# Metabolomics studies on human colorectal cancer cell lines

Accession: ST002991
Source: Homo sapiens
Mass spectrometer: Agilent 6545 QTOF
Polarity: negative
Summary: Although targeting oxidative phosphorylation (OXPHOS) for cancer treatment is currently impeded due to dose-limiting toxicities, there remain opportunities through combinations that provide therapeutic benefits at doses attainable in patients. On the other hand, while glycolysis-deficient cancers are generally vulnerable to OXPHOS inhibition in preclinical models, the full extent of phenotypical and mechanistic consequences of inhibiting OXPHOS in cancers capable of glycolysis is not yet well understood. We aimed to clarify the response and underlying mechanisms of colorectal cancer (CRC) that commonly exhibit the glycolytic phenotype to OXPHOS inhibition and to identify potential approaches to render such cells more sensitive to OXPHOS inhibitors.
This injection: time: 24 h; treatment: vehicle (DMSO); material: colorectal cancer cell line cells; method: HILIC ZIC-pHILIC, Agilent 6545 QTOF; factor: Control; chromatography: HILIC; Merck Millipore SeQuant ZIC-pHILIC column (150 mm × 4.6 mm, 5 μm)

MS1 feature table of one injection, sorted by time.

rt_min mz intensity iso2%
29.32 416.109 2.5e3 -
29.32 240.013 2.1e3 -
29.33 335.036 4.3e3 -
29.33 254.016 3.5e3 -
29.33 96.990 3.0e3 -
29.33 189.047 2.3e3 -
29.34 247.456 7.7e3 -
29.35 544.991 4.4e3 -
29.35 265.166 2.9e3 -
29.35 388.889 2.3e3 -
29.35 272.903 2.1e3 -
29.36 485.157 4.2e3 -
29.36 499.174 3.6e3 -
29.36 166.069 2.2e3 -
29.38 135.945 9.0e3 -
29.38 474.841 4.7e3 -
29.38 156.004 4.3e3 -
29.38 135.960 3.8e3 -
29.38 355.078 3.8e3 -
29.38 519.847 2.9e3 -
29.38 513.190 2.7e3 -
29.38 617.103 2.6e3 -
29.38 442.868 2.6e3 -
29.38 486.134 2.5e3 -
29.38 338.992 2.5e3 -
29.38 173.957 2.3e3 -
29.39 396.864 9.6e3 22
29.39 237.142 5.7e3 -
29.39 414.876 4.5e3 -
29.39 440.894 4.5e3 -
29.39 137.940 3.7e3 -
29.39 335.922 3.4e3 -
29.39 484.903 3.1e3 -
29.39 310.906 2.9e3 -
29.39 395.867 2.9e3 -
29.39 259.920 2.8e3 -
29.39 358.879 2.7e3 -
29.39 535.075 2.7e3 -
29.39 442.871 2.7e3 -
29.39 617.164 2.5e3 -
29.39 517.851 2.5e3 -
29.39 380.925 2.4e3 -
29.40 164.051 9.9e3 -
29.40 326.208 3.1e3 -
29.40 500.149 2.9e3 -
29.40 543.847 2.8e3 -
29.40 854.165 2.7e3 -
29.40 78.968 2.5e3 -
29.40 485.877 2.2e3 -
29.40 666.825 2.2e3 -
29.40 327.183 2.1e3 -
29.41 332.923 2.3e3 -
29.41 224.020 2.3e3 -
29.41 223.188 2.2e3 -
29.42 364.914 2.2e3 -
29.42 630.012 2.2e3 -
29.43 298.156 2.2e3 -
29.45 335.041 3.6e3 -
29.48 247.456 8.0e3 -
29.48 259.920 2.1e3 -
29.50 517.061 2.1e3 -
29.51 95.992 2.4e3 -
29.52 250.977 4.8e3 -
29.52 250.994 2.7e3 -
29.53 355.077 3.4e3 -
29.56 634.100 2.7e3 -
29.57 434.122 5.0e3 -
29.57 254.014 2.9e3 -
29.57 717.598 2.4e3 -
29.59 312.193 2.5e3 -
29.59 254.040 2.1e3 -
29.60 499.175 2.5e3 -
29.61 418.098 6.1e3 -
29.61 251.050 2.7e3 -
29.62 594.962 7.3e3 -
29.62 488.986 2.7e3 -
29.64 436.110 8.1e3 -
29.64 209.028 2.4e3 -
29.64 240.014 2.3e3 -
29.64 1171.978 2.3e3 -
29.64 630.013 2.2e3 -
29.65 360.035 2.1e3 -
29.66 416.112 2.5e3 -
29.67 335.036 2.8e3 -
29.67 517.067 2.2e3 -
29.68 111.000 5.6e3 -
29.68 694.957 5.2e3 -
29.69 247.463 7.0e3 -
29.69 293.197 2.3e3 -
29.70 494.993 8.2e3 -
29.73 744.952 5.5e3 -
29.73 380.998 3.5e3 -
29.73 338.993 2.8e3 -
29.74 144.060 2.6e3 -
29.76 247.459 6.6e3 -
29.77 438.989 2.5e3 -
29.78 545.968 2.7e3 -
29.78 241.965 2.3e3 -
29.79 444.996 6.9e3 -
29.79 480.994 2.3e3 -
